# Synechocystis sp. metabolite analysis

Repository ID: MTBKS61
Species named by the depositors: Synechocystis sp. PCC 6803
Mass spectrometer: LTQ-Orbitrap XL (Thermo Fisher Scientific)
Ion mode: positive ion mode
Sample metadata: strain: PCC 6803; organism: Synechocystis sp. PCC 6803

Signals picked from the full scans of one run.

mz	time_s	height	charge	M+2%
323.0692	1387	1.7e6	2	-
645.1312	1387	2.7e5	1	13
564.1783	1387	2.5e5	1	-
324.0670	1387	2.3e5	2	-
630.0707	1390	2.3e5	1	6
314.0909	1390	2.2e5	2	-
643.1698	1396	8.1e5	1	8
161.1285	1396	5.0e5	1	-
171.1492	1400	7.3e5	-	-
689.2109	1400	3.6e5	1	6
566.1939	1406	7.4e5	1	2
608.0889	1409	3.2e5	1	5
520.1884	1419	1.5e6	1	3
278.5724	1422	2.4e6	2	-
189.1598	1423	3.7e6	1	-
556.1377	1423	4.8e5	1	7
333.1766	1423	3.2e5	-	-
657.1231	1425	3.8e5	1	8
1116.9924	1425	2.3e5	1	-
156.0767	1427	2.2e6	1	-
214.0512	1427	1.2e6	2	-
307.0654	1427	2.9e5	2	-
307.0831	1429	8.2e7	2	-
334.0427	1429	6.9e5	2	-
640.1185	1429	2.4e5	2	-
613.1590	1431	1.9e7	1	9
919.2353	1431	9.2e5	2	-
1225.3116	1431	6.4e5	1	26
427.0950	1431	5.2e5	1	8
307.0716	1431	2.9e5	2	-
1116.4911	1431	2.5e5	1	19
307.0906	1433	5.4e5	2	-
307.0996	1433	2.6e5	2	-
307.0684	1433	2.5e5	2	-
307.0961	1433	2.4e5	2	-
175.1189	1434	6.6e6	-	-
635.1411	1434	1.6e6	1	-
205.0729	1434	2.3e5	-	-
175.1189	1440	5.9e6	1	-
611.1435	1446	3.0e5	1	-
160.5762	1447	2.2e6	2	-
306.0755	1447	1.4e6	2	-
332.5616	1450	2.3e6	2	-
160.5762	1453	3.9e6	2	-
664.1163	1453	2.7e6	1	4
583.1729	1453	2.0e6	1	4
686.0983	1453	5.0e5	1	4
320.1450	1455	1.5e6	1	-
198.0652	1455	6.6e5	2	-
601.1834	1461	3.0e5	-	-
1139.6519	1469	4.4e5	-	-
541.2806	1482	3.5e5	-	-
195.0876	1516	4.1e5	-	-
174.1277	1516	3.7e5	-	-
829.2820	1522	2.8e5	1	11
305.0675	1529	2.4e5	2	-
196.0948	1539	1.7e6	2	-
500.0911	1539	8.1e5	1	2
324.0590	1539	6.7e5	1	-
522.0731	1539	3.9e5	1	-
391.1822	1539	3.1e5	1	-
188.1757	1565	1.2e6	1	-
171.1492	1568	7.8e5	-	-
195.0877	1600	4.1e5	-	-
174.1601	1606	5.8e5	1	-
171.1492	1613	7.6e5	-	-
203.0900	1613	4.9e5	2	-
174.1277	1613	3.7e5	-	-
174.1601	1623	4.7e5	-	-
298.0967	1642	3.4e6	1	4
200.0758	1645	4.8e6	2	-
399.1443	1645	1.8e6	1	4
201.0738	1645	2.5e5	2	-
171.1492	1684	7.9e5	-	-
171.1492	1700	7.8e5	-	-
195.0876	1700	4.3e5	-	-
182.9851	1716	1.9e6	-	-
158.9613	1735	7.3e5	-	-
182.9851	1793	5.6e6	-	-
158.9613	1797	9.2e5	-	-
186.9562	1797	7.6e5	1	-
209.9460	1813	3.6e5	-	-
546.1677	1819	6.4e5	2	-
182.9852	1823	7.9e6	-	-
573.1272	1829	2.6e5	2	-
180.9898	1832	1.5e6	1	9
419.1906	1832	6.9e5	2	-
419.4412	1832	5.7e5	-	-
154.9902	1835	9.2e5	1	7
172.9564	1835	3.3e5	-	-
200.9957	1837	1.7e6	1	-
151.0352	1837	8.4e5	-	-
183.9858	1837	6.1e5	1	10
304.8915	1837	4.6e5	-	-
182.9810	1837	3.0e5	-	-
182.9851	1840	2.7e7	1	5
287.8887	1840	4.0e6	1	3
558.5852	1840	2.2e6	3	-
328.9153	1840	1.8e6	1	5
180.9898	1840	1.7e6	1	17
183.9883	1840	1.5e6	1	4
578.3110	1840	7.7e5	2	-
159.9691	1840	7.1e5	-	-
186.9809	1840	6.0e5	1	11
285.8934	1840	5.0e5	1	6
153.0327	1846	8.3e5	-	-
255.9389	1848	1.6e6	1	14
169.0458	1848	8.9e5	-	-
296.9654	1848	7.1e5	1	15
155.5022	1851	2.2e5	-	-
151.0352	1854	1.4e7	-	-
272.9416	1862	3.1e5	1	13
151.0352	1865	1.5e7	1	14
169.0458	1865	2.5e6	1	13
265.0155	1865	1.3e6	1	29
223.9890	1865	8.1e5	1	24
239.0163	1865	3.6e5	1	25
547.9352	1868	1.9e6	3	-
562.3360	1868	8.6e5	2	-
241.9995	1868	2.4e5	1	23
411.4537	1871	9.9e5	-	-
411.2031	1871	9.5e5	2	-
411.9541	1888	2.4e5	-	-
190.9793	1930	2.3e5	-	-
158.9613	1946	7.6e5	-	-
186.9562	1946	6.3e5	1	-
821.4057	1962	4.4e5	2	-
171.1492	1965	8.1e5	-	-
181.9882	1968	1.1e6	1	-
419.1912	1968	2.7e5	1	-
558.2530	1972	2.7e5	3	-
171.1492	1981	8.6e5	-	-
167.0127	1988	3.6e6	-	-
158.9615	1991	6.2e5	-	-
167.0127	1997	1.1e7	1	1
255.9441	1997	1.3e6	1	-
171.9917	1997	8.2e5	-	-
185.0233	1997	7.9e5	1	-
155.5048	1997	3.4e5	-	-
214.9175	1997	2.5e5	-	-
553.2611	2000	2.3e6	3	-
213.0182	2000	4.5e5	1	-
193.9736	2000	2.3e5	-	-
171.0057	2000	2.3e5	-	-
570.3248	2003	8.7e5	2	-
415.4481	2006	1.5e6	-	-
554.2634	2006	3.3e5	-	-
415.1975	2009	1.8e6	2	-
415.9494	2014	2.5e5	-	-
167.0128	2020	7.0e6	-	-
158.9616	2049	8.1e5	-	-
171.1492	2056	8.0e5	1	-
1146.7540	2079	2.6e5	1	28
167.0128	2082	1.3e6	-	-
171.1492	2082	8.8e5	-	-
1118.7229	2082	2.4e5	1	23
558.5847	2095	2.3e5	3	-
350.1168	2103	4.3e6	1	4
380.0320	2103	3.4e6	1	10
553.2610	2103	2.1e6	3	-
379.0383	2103	1.7e6	1	33
415.1975	2103	1.3e6	2	-
415.4482	2103	1.3e6	-	-
1361.7622	2103	1.1e6	-	-
547.9351	2103	1.0e6	3	-
1081.2199	2103	8.5e5	-	-
1080.2177	2103	7.3e5	3	-
411.2031	2103	6.2e5	2	-
411.4538	2103	6.1e5	-	-
570.8266	2103	6.0e5	1	-
562.3359	2103	5.6e5	2	-
1081.5538	2103	4.8e5	-	-
368.1273	2103	2.5e5	-	-
1115.5547	2105	3.9e5	1	-
548.9363	2110	2.5e5	-	-
1114.5519	2120	4.8e5	2	-
1080.8859	2122	1.3e6	-	-
843.4539	2122	2.6e5	1	15
551.3514	2131	6.6e5	2	-
985.4714	2144	2.2e5	-	-
378.0350	2166	5.0e6	-	-
377.0412	2166	7.5e5	-	-
540.6122	2206	4.6e6	3	-
378.0350	2264	2.0e6	-	-
377.0412	2264	2.7e5	-	-
551.8531	2397	2.5e5	-	-
378.0350	2400	1.8e6	-	-
378.0350	2451	1.2e6	-	-
377.0412	2451	2.2e5	1	-
1709.9696	2470	8.4e5	1	55
